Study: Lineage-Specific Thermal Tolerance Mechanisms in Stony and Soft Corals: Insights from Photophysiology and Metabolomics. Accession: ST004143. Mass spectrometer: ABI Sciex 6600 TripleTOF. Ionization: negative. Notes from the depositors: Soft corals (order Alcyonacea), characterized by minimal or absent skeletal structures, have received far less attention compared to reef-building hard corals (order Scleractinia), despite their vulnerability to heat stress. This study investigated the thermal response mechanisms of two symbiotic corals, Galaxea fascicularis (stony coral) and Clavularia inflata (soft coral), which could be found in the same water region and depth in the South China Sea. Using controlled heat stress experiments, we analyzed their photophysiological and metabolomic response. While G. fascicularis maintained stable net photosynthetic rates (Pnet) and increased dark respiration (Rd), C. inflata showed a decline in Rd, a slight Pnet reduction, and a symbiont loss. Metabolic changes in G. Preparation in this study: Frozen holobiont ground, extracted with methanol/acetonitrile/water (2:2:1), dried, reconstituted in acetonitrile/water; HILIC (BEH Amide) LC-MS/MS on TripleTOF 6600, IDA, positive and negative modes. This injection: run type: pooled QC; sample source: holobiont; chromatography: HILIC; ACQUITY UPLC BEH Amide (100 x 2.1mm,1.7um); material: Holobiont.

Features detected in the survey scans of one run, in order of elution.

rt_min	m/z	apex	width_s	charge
6.23	352.946	2.6e6	10	-
6.23	834.844	8.4e5	9	-
6.24	162.960	6.5e5	4	-
6.25	367.112	1.0e6	3	-
6.25	100.986	6.7e5	8	-
6.27	236.114	2.5e6	3	-
6.27	310.151	1.0e6	3	-
6.31	91.030	8.2e6	4	-
6.33	112.040	7.6e5	251	-
6.34	242.080	1.5e6	4	-
6.36	91.030	7.7e6	3	-
6.36	103.004	9.9e5	14	-
6.37	146.046	1.1e7	5	1
6.37	267.072	3.1e6	3	-
6.37	168.028	2.7e6	5	-
6.37	128.035	2.0e6	5	-
6.37	250.031	1.7e6	5	-
6.37	102.056	1.4e6	5	-
6.37	414.037	7.2e5	5	-
6.37	182.047	6.4e5	32	-
6.38	116.929	6.3e6	9	-
6.38	332.034	7.0e5	7	-
6.40	172.063	8.1e5	38	-
6.40	241.012	5.9e5	3	-
6.41	280.104	6.0e5	3	-
6.42	214.049	5.4e6	4	-
6.42	128.968	1.1e6	119	1
6.42	101.024	8.5e5	31	-
6.42	121.004	6.1e5	119	-
6.44	125.024	7.0e5	6	-
6.45	144.067	8.4e5	24	-
6.45	134.047	7.0e5	131	-
6.45	164.035	6.5e5	30	-
6.46	149.995	6.1e6	15	-
6.46	195.051	8.2e5	24	-
6.46	145.062	7.3e5	19	-
6.46	171.068	6.2e5	114	-
6.47	126.971	3.4e6	69	-
6.47	104.035	1.1e6	17	-
6.47	222.062	1.0e6	7	-
6.47	129.019	7.6e5	25	-
6.47	193.036	6.7e5	30	-
6.48	161.046	6.6e6	6	1
6.48	87.009	2.5e6	9	-
6.48	177.041	2.1e6	17	1
6.48	278.982	2.0e6	7	1
6.48	359.119	1.6e6	3	-
6.48	99.009	9.2e5	11	-
6.48	635.003	8.9e5	24	-
6.48	215.033	7.0e5	7	-
6.51	341.109	2.2e6	3	-
6.51	401.130	1.4e6	3	-
6.52	273.038	3.1e6	3	-
6.54	717.006	6.6e5	24	-
6.55	116.929	7.9e6	10	-
6.55	106.041	6.7e6	34	-
6.55	117.021	1.2e6	116	-
6.56	205.000	1.7e6	130	-
6.57	553.000	9.6e5	23	1
6.59	503.162	1.4e6	3	-
6.60	240.871	4.3e6	8	-
6.60	238.870	3.0e6	8	-
6.60	237.871	2.6e6	8	-
6.60	234.872	2.3e6	9	-
6.60	236.870	1.6e6	8	-
6.60	242.873	1.6e6	8	-
6.60	162.894	8.6e5	8	-
6.60	160.893	6.7e5	7	-
6.60	529.038	6.3e5	21	-
6.61	91.030	7.9e6	11	-
6.62	239.871	1.6e6	9	-
6.63	447.035	1.4e6	21	1
6.63	463.012	8.2e5	20	-
6.63	381.009	8.1e5	20	-
6.65	272.883	1.7e6	17	-
6.66	365.032	1.2e6	21	1
6.66	613.008	6.3e5	14	-
6.67	163.025	2.0e6	7	-
6.67	168.015	1.3e6	30	-
6.68	91.030	8.1e6	3	-
6.68	149.995	6.3e6	13	-
6.68	79.030	5.8e6	21	-
6.68	134.895	9.2e5	3	-
6.69	136.052	6.9e5	130	-
6.70	172.958	3.8e6	31	-
6.71	141.017	7.6e6	3	-
6.71	149.995	6.1e6	3	-
6.71	283.029	1.5e6	50	1
6.71	749.236	1.1e6	4	1
6.71	299.006	9.5e5	51	-
6.71	359.015	5.8e5	15	-
6.72	91.030	8.4e6	3	-
6.72	79.030	6.3e6	10	-
6.72	154.947	1.9e6	30	-
6.73	116.929	8.1e6	3	-
6.76	282.948	1.7e6	3	-
6.76	117.929	1.2e6	29	-
6.76	192.911	9.8e5	17	-
6.76	236.990	8.5e5	29	-
6.76	364.951	6.8e5	3	-
6.76	424.960	6.5e5	3	-
6.77	91.030	8.1e6	4	-
6.77	195.906	3.2e6	17	-
6.77	200.945	2.2e6	4	-
6.77	260.954	1.2e6	4	-
6.77	165.019	1.2e6	27	-
6.77	196.904	9.0e5	17	-
6.77	342.957	7.5e5	3	-
6.77	276.931	7.2e5	3	-
6.78	149.995	6.0e6	31	-
6.79	176.934	1.7e6	7	-
6.79	336.846	8.5e5	3	-
6.80	259.839	1.0e7	3	-
6.80	336.859	6.4e6	3	-
6.80	236.884	5.8e6	5	-
6.80	314.864	5.7e6	3	1
6.80	456.810	4.9e6	3	-
6.80	434.813	3.0e6	3	-
6.80	330.842	3.0e6	3	-
6.80	179.883	2.8e6	4	-
6.80	178.951	2.7e6	5	1
6.80	576.760	2.7e6	3	-
6.80	118.942	2.7e6	5	-
6.80	218.905	2.2e6	3	-
6.80	450.791	2.0e6	3	-
6.80	570.742	1.5e6	3	-
6.80	254.894	1.5e6	5	-
6.80	696.704	1.5e6	3	-
6.80	260.839	1.3e6	3	-
6.80	436.810	1.1e6	3	-
6.80	690.690	1.1e6	3	-
6.80	261.835	9.1e5	4	-
6.80	674.714	8.9e5	3	-
6.80	838.627	8.8e5	3	-
6.80	458.807	7.7e5	3	-
6.80	338.854	7.1e5	3	-
6.80	712.670	6.6e5	3	-
6.80	232.883	6.3e5	3	-
6.81	176.917	7.9e6	4	-
6.81	97.959	5.6e6	3	-
6.81	110.036	3.7e6	5	-
6.81	195.927	2.9e6	4	-
6.81	79.957	2.7e6	4	-
6.81	134.000	1.2e6	127	-
6.81	360.805	1.1e6	3	-
6.81	178.913	1.1e6	3	-
6.81	127.015	1.1e6	146	-
6.81	854.599	1.0e6	3	-
6.81	142.041	7.8e5	117	-
6.81	237.883	6.0e5	4	-
6.81	92.033	5.8e5	86	-
6.82	106.041	6.7e6	5	-
6.82	358.841	5.3e6	4	-
6.82	380.823	4.3e6	3	-
6.82	358.828	2.7e6	4	1
6.82	124.052	2.3e6	266	-
6.82	374.806	1.5e6	3	-
6.82	598.739	1.5e6	5	-
6.82	494.755	9.2e5	3	-
6.83	620.723	2.7e6	4	-
6.83	882.597	2.3e6	3	-
6.83	893.589	1.9e6	4	-
6.83	773.639	1.8e6	3	-
6.83	904.578	1.7e6	3	-
6.83	636.688	1.0e6	3	-
6.83	778.620	9.9e5	3	-
6.83	781.624	9.8e5	3	-
6.83	763.642	9.3e5	4	-
6.83	920.548	9.2e5	3	-
6.83	702.672	8.6e5	3	-
6.83	1032.512	8.4e5	3	-
6.83	631.704	7.8e5	3	-
6.83	756.635	7.3e5	3	-
6.83	614.706	7.3e5	4	-
6.83	844.601	6.7e5	2	-
6.83	183.031	6.6e5	110	-
6.83	774.631	6.4e5	3	-
6.83	841.598	6.2e5	3	-
6.83	380.810	6.1e5	5	-
6.83	132.057	5.8e5	97	-
6.84	500.774	1.2e7	3	-
6.84	99.020	9.6e6	55	-
6.84	522.757	5.4e6	3	-
6.84	82.041	4.8e6	5	-
6.84	762.649	4.2e6	3	-
6.84	718.691	3.3e6	3	-
6.84	784.629	2.4e6	5	-
6.84	1002.548	2.0e6	3	-
6.84	1024.528	1.8e6	3	-
6.84	642.702	1.7e6	5	-
6.84	1046.509	1.5e6	3	-
6.84	197.885	1.5e6	6	-
6.84	770.632	1.1e6	3	-
6.84	980.566	1.1e6	3	-
6.84	792.615	1.0e6	3	-
6.84	912.563	9.5e5	3	-
6.84	751.655	9.3e5	5	-
6.84	78.958	8.1e5	4	-
6.84	110.000	7.4e5	114	-
6.84	88.988	7.3e5	16	-
